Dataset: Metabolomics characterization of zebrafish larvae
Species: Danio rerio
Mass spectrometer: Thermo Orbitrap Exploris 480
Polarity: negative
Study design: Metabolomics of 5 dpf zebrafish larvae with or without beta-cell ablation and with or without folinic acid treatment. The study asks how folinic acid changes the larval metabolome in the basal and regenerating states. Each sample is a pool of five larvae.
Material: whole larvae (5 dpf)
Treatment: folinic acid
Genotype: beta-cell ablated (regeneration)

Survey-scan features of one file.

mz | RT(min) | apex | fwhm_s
126.965 | 0.11 | 4.3e5 | 8
93.021 | 0.11 | 8.4e4 | 8
126.965 | 0.26 | 3.1e5 | 6
120.032 | 0.26 | 1.7e5 | 13
93.021 | 0.26 | 7.8e4 | 13
93.021 | 0.46 | 6.8e4 | 8
120.032 | 0.53 | 1.4e5 | 8
126.965 | 0.70 | 2.9e5 | 8
120.032 | 0.70 | 1.6e5 | 12
126.965 | 0.86 | 3.7e5 | 10
120.032 | 0.86 | 1.8e5 | 7
120.032 | 0.94 | 1.9e5 | 8
93.021 | 0.94 | 8.5e4 | 18
126.965 | 1.00 | 3.1e5 | 5
117.020 | 1.02 | 9.6e4 | 3
121.033 | 1.02 | 6.4e4 | 3
134.047 | 1.08 | 2.1e5 | 13
117.019 | 1.08 | 7.6e4 | 4
227.072 | 1.08 | 6.7e4 | 5
119.035 | 1.09 | 5.9e5 | 9
120.032 | 1.09 | 2.0e5 | 5
642.092 | 1.09 | 1.1e5 | 16
265.075 | 1.10 | 3.3e5 | 10
159.939 | 1.10 | 1.9e5 | 29
161.914 | 1.10 | 1.5e5 | 9
284.953 | 1.10 | 1.0e5 | 8
101.061 | 1.10 | 9.5e4 | 6
153.869 | 1.10 | 9.1e4 | 8
161.936 | 1.10 | 7.4e4 | 27
241.217 | 1.10 | 7.3e4 | 5
155.866 | 1.10 | 6.4e4 | 5
160.935 | 1.12 | 5.9e5 | 29
100.934 | 1.12 | 4.5e5 | 6
238.913 | 1.12 | 1.5e5 | 17
91.004 | 1.12 | 1.5e5 | 10
316.890 | 1.12 | 9.6e4 | 18
239.871 | 1.12 | 8.0e4 | 15
116.932 | 1.12 | 6.0e4 | 5
171.139 | 1.12 | 6.0e4 | 5
338.795 | 1.13 | 3.4e5 | 29
334.798 | 1.13 | 2.7e5 | 17
85.004 | 1.13 | 2.4e5 | 5
339.796 | 1.13 | 2.3e5 | 17
240.871 | 1.13 | 2.2e5 | 17
336.796 | 1.13 | 1.8e5 | 17
342.798 | 1.13 | 1.7e5 | 29
179.038 | 1.13 | 1.6e5 | 10
238.870 | 1.13 | 1.5e5 | 17
227.202 | 1.13 | 1.4e5 | 8
88.004 | 1.13 | 1.3e5 | 5
105.019 | 1.13 | 1.0e5 | 8
157.123 | 1.13 | 8.7e4 | 7
379.843 | 1.13 | 8.1e4 | 13
242.873 | 1.13 | 7.8e4 | 15
279.233 | 1.13 | 7.2e4 | 8
381.843 | 1.13 | 6.4e4 | 28
199.170 | 1.13 | 5.9e4 | 7
281.249 | 1.14 | 7.0e5 | 8
140.986 | 1.14 | 4.4e5 | 49
251.059 | 1.14 | 2.9e5 | 48
182.989 | 1.14 | 2.8e5 | 52
284.268 | 1.14 | 1.9e5 | 8
237.871 | 1.14 | 1.3e5 | 16
174.887 | 1.14 | 1.1e5 | 35
236.871 | 1.14 | 8.3e4 | 14
253.217 | 1.14 | 7.6e4 | 8
376.844 | 1.14 | 6.9e4 | 29
262.819 | 1.15 | 7.5e4 | 17
234.872 | 1.17 | 1.2e5 | 16
380.842 | 1.17 | 8.6e4 | 29
340.796 | 1.18 | 4.4e5 | 17
337.796 | 1.18 | 3.1e5 | 29
118.918 | 1.18 | 1.8e5 | 14
169.834 | 1.18 | 1.5e5 | 29
167.837 | 1.18 | 1.4e5 | 16
382.843 | 1.18 | 1.3e5 | 17
171.832 | 1.19 | 8.5e4 | 15
114.935 | 1.22 | 1.5e5 | 5
104.025 | 1.28 | 1.8e5 | 8
120.032 | 1.29 | 1.7e5 | 14
272.883 | 1.33 | 2.5e5 | 3
196.994 | 1.33 | 6.5e4 | 7
79.030 | 1.34 | 3.1e5 | 13
202.066 | 1.34 | 7.1e4 | 28
88.004 | 1.37 | 3.5e5 | 17
104.025 | 1.37 | 2.3e5 | 5
102.010 | 1.37 | 1.1e5 | 12
202.091 | 1.37 | 6.4e4 | 25
192.911 | 1.39 | 7.8e4 | 15
244.985 | 1.39 | 6.7e4 | 41
165.023 | 1.40 | 1.4e5 | 44
202.965 | 1.40 | 1.2e5 | 39
218.963 | 1.40 | 1.0e5 | 8
130.957 | 1.40 | 1.0e5 | 42
100.961 | 1.40 | 7.5e4 | 24
95.025 | 1.43 | 2.4e5 | 21
232.925 | 1.43 | 1.2e5 | 11
304.979 | 1.44 | 7.7e4 | 5
186.031 | 1.45 | 2.1e5 | 39
117.929 | 1.47 | 4.6e5 | 22
236.953 | 1.47 | 4.1e5 | 13
195.906 | 1.47 | 2.2e5 | 22
187.024 | 1.47 | 1.1e5 | 48
196.903 | 1.47 | 6.9e4 | 23
237.952 | 1.47 | 6.9e4 | 12
162.982 | 1.47 | 5.9e4 | 41
100.934 | 1.48 | 3.9e5 | 11
135.895 | 1.48 | 3.1e5 | 17
104.025 | 1.48 | 2.4e5 | 7
208.935 | 1.48 | 2.3e5 | 30
173.004 | 1.48 | 1.5e5 | 38
132.900 | 1.48 | 1.4e5 | 11
103.015 | 1.48 | 6.0e4 | 21
174.982 | 1.49 | 1.0e5 | 40
210.932 | 1.49 | 9.2e4 | 32
79.030 | 1.51 | 3.6e5 | 11
242.986 | 1.51 | 7.2e4 | 38
88.004 | 1.52 | 3.9e5 | 7
102.020 | 1.52 | 7.6e4 | 40
85.004 | 1.54 | 5.9e5 | 20
95.025 | 1.61 | 2.1e5 | 4
92.928 | 1.62 | 9.0e4 | 38
229.069 | 1.64 | 6.3e4 | 22
100.934 | 1.67 | 2.8e5 | 5
112.986 | 1.68 | 5.4e5 | 38
145.973 | 1.68 | 1.2e5 | 3
118.927 | 1.68 | 9.2e4 | 5
175.001 | 1.68 | 7.9e4 | 22
241.031 | 1.68 | 7.9e4 | 38
94.925 | 1.68 | 7.6e4 | 36
171.027 | 1.69 | 1.3e5 | 41
160.999 | 1.69 | 9.9e4 | 38
304.979 | 1.71 | 1.2e5 | 2
284.522 | 1.71 | 1.2e5 | 7
117.045 | 1.73 | 5.3e5 | 3
109.986 | 1.74 | 1.6e5 | 41
202.091 | 1.74 | 6.5e4 | 16
254.961 | 1.76 | 1.2e5 | 4
426.055 | 1.77 | 2.1e5 | 5
228.984 | 1.77 | 9.2e4 | 2
98.949 | 1.78 | 5.6e5 | 3
210.064 | 1.78 | 4.9e5 | 6
172.958 | 1.78 | 4.2e5 | 10
298.943 | 1.78 | 3.7e5 | 4
124.002 | 1.78 | 1.7e5 | 49
251.969 | 1.78 | 1.7e5 | 5
100.946 | 1.78 | 1.6e5 | 4
301.627 | 1.78 | 1.5e5 | 5
79.957 | 1.78 | 1.1e5 | 4
252.967 | 1.78 | 1.1e5 | 4
463.050 | 1.79 | 2.3e5 | 5
214.852 | 1.79 | 1.4e5 | 6
93.021 | 1.79 | 1.1e5 | 43
234.820 | 1.79 | 1.0e5 | 5
276.960 | 1.79 | 9.7e4 | 4
199.996 | 1.79 | 9.0e4 | 5
80.002 | 1.79 | 8.0e4 | 8
297.244 | 1.79 | 7.0e4 | 9
154.947 | 1.79 | 5.9e4 | 5
226.177 | 1.80 | 9.0e4 | 11
149.994 | 1.80 | 6.8e4 | 4
129.056 | 1.80 | 6.4e4 | 43
196.932 | 1.82 | 2.3e5 | 8
117.042 | 1.82 | 1.1e5 | 4
525.325 | 1.83 | 6.8e5 | 3
421.226 | 1.83 | 6.0e5 | 4
203.057 | 1.83 | 5.9e5 | 5
301.112 | 1.83 | 4.3e5 | 3
307.195 | 1.83 | 4.3e5 | 4
381.232 | 1.83 | 3.6e5 | 6
321.211 | 1.83 | 3.2e5 | 2
255.088 | 1.83 | 3.2e5 | 4
497.167 | 1.83 | 3.0e5 | 6
489.278 | 1.83 | 2.3e5 | 6
337.075 | 1.83 | 2.3e5 | 5
179.883 | 1.83 | 2.3e5 | 9
379.156 | 1.83 | 2.1e5 | 5
393.105 | 1.83 | 2.0e5 | 5
215.038 | 1.83 | 1.9e5 | 5
307.065 | 1.83 | 1.9e5 | 4
104.043 | 1.83 | 1.8e5 | 51
379.061 | 1.83 | 1.7e5 | 6
485.282 | 1.83 | 1.6e5 | 6
243.567 | 1.83 | 1.6e5 | 4
310.633 | 1.83 | 1.3e5 | 5
328.921 | 1.83 | 1.1e5 | 6
79.030 | 1.84 | 4.8e5 | 5
637.360 | 1.84 | 3.4e5 | 4
323.169 | 1.84 | 2.4e5 | 6
266.588 | 1.84 | 2.4e5 | 6
393.172 | 1.84 | 2.0e5 | 4
481.300 | 1.84 | 1.4e5 | 6
197.046 | 1.84 | 1.3e5 | 4
245.049 | 1.84 | 1.0e5 | 6
189.041 | 1.85 | 6.1e5 | 6
88.004 | 1.85 | 6.1e5 | 36
397.227 | 1.85 | 3.7e5 | 6
249.078 | 1.85 | 2.4e5 | 7
209.085 | 1.85 | 2.1e5 | 5
119.035 | 1.85 | 2.0e5 | 6
425.258 | 1.85 | 1.7e5 | 6
609.329 | 1.85 | 1.7e5 | 4
183.013 | 1.85 | 1.2e5 | 6
168.989 | 1.88 | 3.5e5 | 6
309.153 | 1.88 | 3.0e5 | 4
316.040 | 1.88 | 2.7e5 | 5
441.253 | 1.88 | 1.5e5 | 5
315.137 | 1.88 | 1.5e5 | 4
305.024 | 1.88 | 1.4e5 | 6
339.164 | 1.89 | 5.9e5 | 4
292.029 | 1.89 | 5.8e5 | 4
495.315 | 1.89 | 5.0e5 | 6
507.315 | 1.89 | 4.4e5 | 8
283.111 | 1.89 | 4.3e5 | 4
311.133 | 1.89 | 3.7e5 | 5
355.195 | 1.89 | 3.2e5 | 6
307.159 | 1.89 | 2.3e5 | 6
283.138 | 1.89 | 2.1e5 | 6
275.169 | 1.89 | 1.8e5 | 5
279.127 | 1.89 | 1.8e5 | 6
281.143 | 1.89 | 1.8e5 | 6
269.122 | 1.89 | 1.7e5 | 4
172.991 | 1.89 | 1.6e5 | 4
307.039 | 1.89 | 1.6e5 | 3
295.137 | 1.89 | 1.5e5 | 4
483.151 | 1.89 | 9.8e4 | 4
469.284 | 1.89 | 9.8e4 | 2
182.033 | 1.89 | 6.9e4 | 6
227.997 | 1.90 | 2.7e5 | 5
234.064 | 1.90 | 2.2e5 | 5
203.002 | 1.90 | 1.3e5 | 5
247.072 | 1.90 | 9.9e4 | 8
211.054 | 1.90 | 9.4e4 | 6
841.529 | 1.91 | 2.0e5 | 8
436.253 | 1.91 | 9.5e4 | 6
178.880 | 1.92 | 3.6e5 | 9
236.096 | 1.92 | 3.0e5 | 4
158.901 | 1.92 | 2.2e5 | 4
180.879 | 1.92 | 1.8e5 | 7
793.529 | 1.92 | 1.2e5 | 6
155.906 | 1.92 | 8.5e4 | 7
462.268 | 1.92 | 8.4e4 | 4
386.237 | 1.93 | 6.7e5 | 5
356.190 | 1.93 | 5.8e5 | 6
376.253 | 1.93 | 5.7e5 | 6
352.136 | 1.93 | 5.4e5 | 6
390.269 | 1.93 | 5.0e5 | 6
382.206 | 1.93 | 4.2e5 | 5
499.310 | 1.93 | 2.4e5 | 6
374.237 | 1.93 | 2.4e5 | 6
384.222 | 1.93 | 2.2e5 | 3
410.237 | 1.93 | 2.2e5 | 6
512.330 | 1.93 | 2.1e5 | 6
511.274 | 1.93 | 1.8e5 | 7
524.305 | 1.93 | 1.7e5 | 6
416.284 | 1.93 | 1.7e5 | 6
252.572 | 1.93 | 1.6e5 | 4
378.175 | 1.93 | 1.6e5 | 6
323.187 | 1.93 | 1.5e5 | 5
428.963 | 1.93 | 1.3e5 | 4
406.206 | 1.93 | 1.2e5 | 6
321.220 | 1.93 | 9.8e4 | 5
372.221 | 1.93 | 9.3e4 | 5
432.221 | 1.93 | 8.9e4 | 6
199.881 | 1.93 | 8.2e4 | 4
266.024 | 1.93 | 8.1e4 | 6
368.190 | 1.93 | 6.1e4 | 4
202.091 | 1.93 | 6.0e4 | 4
380.190 | 1.95 | 2.1e5 | 6
213.964 | 1.96 | 2.3e5 | 6
112.988 | 1.96 | 6.5e4 | 3
302.034 | 1.97 | 6.2e5 | 6
253.112 | 1.97 | 3.2e5 | 6
352.158 | 1.97 | 2.8e5 | 8
354.132 | 1.97 | 2.0e5 | 5
418.263 | 1.97 | 1.5e5 | 4
351.221 | 1.97 | 1.4e5 | 5
366.138 | 1.97 | 1.3e5 | 4
357.193 | 1.97 | 1.1e5 | 6
362.215 | 1.97 | 7.0e4 | 6
348.200 | 1.97 | 6.1e4 | 6
370.206 | 1.97 | 6.0e4 | 6
454.227 | 1.98 | 6.3e5 | 6
269.131 | 1.98 | 5.0e5 | 4
350.175 | 1.98 | 4.2e5 | 5
326.143 | 1.98 | 4.0e5 | 6
450.232 | 1.98 | 3.9e5 | 5
340.122 | 1.98 | 3.8e5 | 5
279.160 | 1.98 | 3.8e5 | 6
349.061 | 1.98 | 3.5e5 | 6
434.294 | 1.98 | 3.3e5 | 5
323.150 | 1.98 | 3.3e5 | 6
458.222 | 1.98 | 2.8e5 | 4
428.248 | 1.98 | 2.4e5 | 7
770.533 | 1.98 | 2.1e5 | 6
390.232 | 1.98 | 2.0e5 | 9
490.297 | 1.98 | 1.4e5 | 4
452.248 | 1.98 | 1.3e5 | 6
369.174 | 1.98 | 1.3e5 | 10
342.138 | 1.98 | 1.3e5 | 4
432.279 | 1.98 | 1.2e5 | 8
420.279 | 1.98 | 1.0e5 | 2
392.154 | 1.98 | 9.0e4 | 7
233.013 | 1.98 | 9.0e4 | 6
285.207 | 1.98 | 8.9e4 | 6
529.320 | 1.98 | 8.8e4 | 7
384.185 | 1.98 | 8.2e4 | 6
405.251 | 1.98 | 7.8e4 | 4
156.895 | 1.98 | 7.3e4 | 19
407.266 | 1.98 | 7.0e4 | 5
420.116 | 1.98 | 7.0e4 | 4
227.038 | 1.98 | 6.6e4 | 3
255.124 | 1.99 | 1.0e5 | 6
314.143 | 2.00 | 1.2e5 | 10
305.162 | 2.02 | 4.0e5 | 7
795.545 | 2.02 | 2.7e5 | 6
406.263 | 2.02 | 2.6e5 | 6
257.176 | 2.02 | 2.5e5 | 5
276.583 | 2.02 | 1.6e5 | 6
426.232 | 2.02 | 1.2e5 | 10
312.190 | 2.02 | 1.2e5 | 10
406.227 | 2.02 | 1.2e5 | 8
245.804 | 2.02 | 9.0e4 | 6
866.505 | 2.03 | 5.6e5 | 6
424.216 | 2.03 | 5.0e5 | 6
769.529 | 2.03 | 4.8e5 | 7
314.107 | 2.03 | 4.3e5 | 5
392.248 | 2.03 | 3.8e5 | 4
104.025 | 2.03 | 3.2e5 | 36
513.289 | 2.03 | 2.9e5 | 6
249.032 | 2.03 | 2.8e5 | 6
227.830 | 2.03 | 2.8e5 | 6
291.147 | 2.03 | 2.7e5 | 5
376.065 | 2.03 | 2.4e5 | 6
398.200 | 2.03 | 1.9e5 | 6
404.248 | 2.03 | 1.9e5 | 6
211.134 | 2.03 | 1.7e5 | 6
256.091 | 2.03 | 1.5e5 | 6
337.740 | 2.03 | 1.4e5 | 4
339.145 | 2.03 | 1.1e5 | 7
277.145 | 2.03 | 1.0e5 | 6
378.102 | 2.03 | 9.9e4 | 4
360.127 | 2.03 | 8.3e4 | 4
402.232 | 2.03 | 8.1e4 | 7
254.570 | 2.03 | 7.8e4 | 6
328.123 | 2.03 | 7.5e4 | 3
771.533 | 2.03 | 7.4e4 | 5
327.218 | 2.03 | 7.4e4 | 5
444.313 | 2.03 | 7.1e4 | 8
422.201 | 2.03 | 7.0e4 | 6
316.739 | 2.04 | 5.5e5 | 6
316.123 | 2.04 | 4.5e5 | 6
426.196 | 2.04 | 2.7e5 | 4
318.737 | 2.04 | 2.5e5 | 6
188.986 | 2.04 | 2.0e5 | 7
213.022 | 2.04 | 2.0e5 | 7
375.563 | 2.04 | 1.3e5 | 4
224.836 | 2.04 | 1.2e5 | 6
266.009 | 2.04 | 1.2e5 | 3
392.084 | 2.04 | 7.8e4 | 4
228.829 | 2.04 | 7.5e4 | 4
213.012 | 2.05 | 5.9e5 | 8
376.567 | 2.05 | 3.1e5 | 7
96.970 | 2.05 | 9.9e4 | 15
106.986 | 2.05 | 7.6e4 | 23
77.014 | 2.05 | 6.9e4 | 8
93.021 | 2.09 | 1.5e5 | 9
498.006 | 2.09 | 1.4e5 | 3
146.908 | 2.09 | 1.2e5 | 18
80.002 | 2.09 | 1.1e5 | 10
135.042 | 2.09 | 7.7e4 | 15
297.088 | 2.09 | 7.1e4 | 6
318.001 | 2.09 | 6.9e4 | 5
202.091 | 2.09 | 6.6e4 | 8
325.166 | 2.10 | 7.0e5 | 3
374.201 | 2.10 | 6.4e5 | 3
233.155 | 2.10 | 6.1e5 | 6
126.031 | 2.10 | 5.7e5 | 3
367.216 | 2.10 | 5.5e5 | 3
468.243 | 2.10 | 5.3e5 | 3
416.175 | 2.10 | 4.9e5 | 3
230.013 | 2.10 | 4.5e5 | 6
341.160 | 2.10 | 4.3e5 | 6
527.269 | 2.10 | 4.1e5 | 6
470.222 | 2.10 | 3.7e5 | 4
797.559 | 2.10 | 3.7e5 | 3
440.211 | 2.10 | 3.7e5 | 3
271.101 | 2.10 | 3.7e5 | 3
360.185 | 2.10 | 3.7e5 | 7
318.737 | 2.10 | 3.6e5 | 3
326.122 | 2.10 | 3.6e5 | 3
271.228 | 2.10 | 3.6e5 | 3
349.939 | 2.10 | 3.4e5 | 5
424.217 | 2.10 | 3.3e5 | 3
236.060 | 2.10 | 3.2e5 | 6
312.091 | 2.10 | 3.1e5 | 3
275.593 | 2.10 | 3.0e5 | 2
362.090 | 2.10 | 3.0e5 | 3
430.190 | 2.10 | 3.0e5 | 3
362.106 | 2.10 | 3.0e5 | 3
